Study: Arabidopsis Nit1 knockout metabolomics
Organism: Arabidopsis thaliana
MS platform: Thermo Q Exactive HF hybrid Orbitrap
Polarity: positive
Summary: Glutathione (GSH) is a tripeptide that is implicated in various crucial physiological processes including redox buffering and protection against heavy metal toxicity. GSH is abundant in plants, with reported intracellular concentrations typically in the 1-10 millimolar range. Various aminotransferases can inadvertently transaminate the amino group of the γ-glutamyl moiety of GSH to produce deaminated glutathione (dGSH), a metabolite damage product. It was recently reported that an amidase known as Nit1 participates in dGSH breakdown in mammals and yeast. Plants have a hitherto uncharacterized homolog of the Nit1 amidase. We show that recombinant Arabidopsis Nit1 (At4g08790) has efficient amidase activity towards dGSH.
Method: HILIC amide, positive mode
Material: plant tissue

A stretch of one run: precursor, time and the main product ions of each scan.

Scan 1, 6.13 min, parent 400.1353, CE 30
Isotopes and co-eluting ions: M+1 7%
60.056 ... 100 | 136.062 ... 5

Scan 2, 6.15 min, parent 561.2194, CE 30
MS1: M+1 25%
60.056 ... 100

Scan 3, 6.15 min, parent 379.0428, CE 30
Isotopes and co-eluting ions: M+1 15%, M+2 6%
60.056 ... 100 | 172.099 ... 47 | 250.265 ... 47 | 284.689 ... 46 | 379.039 ... 84

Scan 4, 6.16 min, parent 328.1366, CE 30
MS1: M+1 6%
60.056 ... 100

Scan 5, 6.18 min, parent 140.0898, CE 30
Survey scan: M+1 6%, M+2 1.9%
97.084 ... 7 | 113.079 ... 2 | 140.090 ... 100

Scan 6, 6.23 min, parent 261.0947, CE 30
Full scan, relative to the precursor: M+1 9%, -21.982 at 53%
215.893 ... 1 | 261.095 ... 100

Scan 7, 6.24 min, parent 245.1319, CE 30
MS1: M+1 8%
58.423 ... 11 | 59.061 ... 12 | 83.133 ... 12 | 93.394 ... 12 | 131.765 ... 12 | 142.032 ... 26 | 181.332 ... 14 | 213.644 ... 100

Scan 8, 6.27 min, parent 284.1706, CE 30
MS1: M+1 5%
64.064 ... 58 | 67.960 ... 52 | 136.062 ... 100 | 166.807 ... 59

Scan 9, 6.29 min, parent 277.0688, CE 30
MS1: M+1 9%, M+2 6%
214.685 ... 20 | 214.709 ... 15 | 240.318 ... 6 | 277.067 ... 100

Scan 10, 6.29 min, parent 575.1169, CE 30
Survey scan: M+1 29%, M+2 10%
84.882 ... 5 | 304.203 ... 8 | 315.133 ... 22 | 575.116 ... 100

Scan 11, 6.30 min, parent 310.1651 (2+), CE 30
213.553 ... 14 | 251.091 ... 100 | 252.095 ... 7 | 310.165 ... 66 | 332.125 ... 7

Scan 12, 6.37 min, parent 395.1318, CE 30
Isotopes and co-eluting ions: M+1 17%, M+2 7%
395.132 ... 100

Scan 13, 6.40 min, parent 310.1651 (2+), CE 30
58.065 ... 4 | 59.073 ... 11 | 92.552 ... 5 | 114.565 ... 13 | 126.068 ... 13 | 144.102 ... 6 | 170.057 ... 3 | 207.065 ... 4 | 229.131 ... 3 | 251.092 ... 100 | 252.095 ... 8 | 310.165 ... 77 | 332.126 ... 38 | 333.128 ... 4

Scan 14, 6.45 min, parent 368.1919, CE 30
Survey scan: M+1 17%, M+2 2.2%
64.966 ... 49 | 168.790 ... 51 | 190.159 ... 100 | 206.080 ... 56

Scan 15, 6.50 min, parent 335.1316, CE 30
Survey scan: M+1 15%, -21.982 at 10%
173.079 ... 4 | 335.131 ... 100

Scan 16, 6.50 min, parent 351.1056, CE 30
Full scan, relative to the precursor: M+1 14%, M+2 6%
214.687 ... 1 | 351.106 ... 100

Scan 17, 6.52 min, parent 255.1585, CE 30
168.121 ... 3 | 194.128 ... 2 | 195.113 ... 19 | 195.133 ... 13 | 196.116 ... 100 | 238.137 ... 8

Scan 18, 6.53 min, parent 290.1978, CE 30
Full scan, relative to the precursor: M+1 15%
145.052 ... 5 | 160.076 ... 100 | 290.198 ... 6

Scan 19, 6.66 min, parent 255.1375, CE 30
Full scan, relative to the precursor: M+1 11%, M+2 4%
210.080 ... 100

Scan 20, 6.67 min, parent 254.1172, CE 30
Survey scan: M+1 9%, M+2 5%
210.080 ... 100 | 254.117 ... 5

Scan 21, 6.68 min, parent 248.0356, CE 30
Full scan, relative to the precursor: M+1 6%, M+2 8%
183.199 ... 1 | 248.035 ... 100

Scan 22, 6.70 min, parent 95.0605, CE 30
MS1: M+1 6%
68.050 ... 14 | 95.060 ... 100

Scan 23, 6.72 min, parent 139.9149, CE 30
61.584 ... 90 | 73.887 ... 100 | 76.087 ... 97 | 121.266 ... 97

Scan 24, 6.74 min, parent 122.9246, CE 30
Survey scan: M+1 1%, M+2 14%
62.057 ... 90 | 80.050 ... 100 | 83.870 ... 88 | 93.090 ... 85

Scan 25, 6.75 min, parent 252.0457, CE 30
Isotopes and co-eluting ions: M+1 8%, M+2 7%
52.397 ... 28 | 66.120 ... 32 | 88.595 ... 34 | 96.081 ... 43 | 98.398 ... 31 | 104.247 ... 36 | 128.301 ... 29 | 135.817 ... 29 | 138.128 ... 41 | 150.347 ... 35 | 184.117 ... 32 | 215.369 ... 100 | 215.389 ... 48

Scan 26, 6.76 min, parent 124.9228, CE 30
81.045 ... 100 | 82.066 ... 68 | 107.060 ... 12

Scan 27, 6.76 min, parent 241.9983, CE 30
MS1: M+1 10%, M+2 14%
241.998 ... 100

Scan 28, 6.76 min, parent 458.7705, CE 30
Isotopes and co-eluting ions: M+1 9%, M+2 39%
122.925 ... 100 | 206.886 ... 54 | 290.848 ... 6

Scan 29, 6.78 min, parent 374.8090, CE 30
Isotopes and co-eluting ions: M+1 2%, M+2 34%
122.925 ... 100 | 206.886 ... 42 | 212.793 ... 4 | 212.819 ... 3

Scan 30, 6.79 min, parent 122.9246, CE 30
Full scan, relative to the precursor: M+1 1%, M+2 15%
60.111 ... 100 | 63.719 ... 97
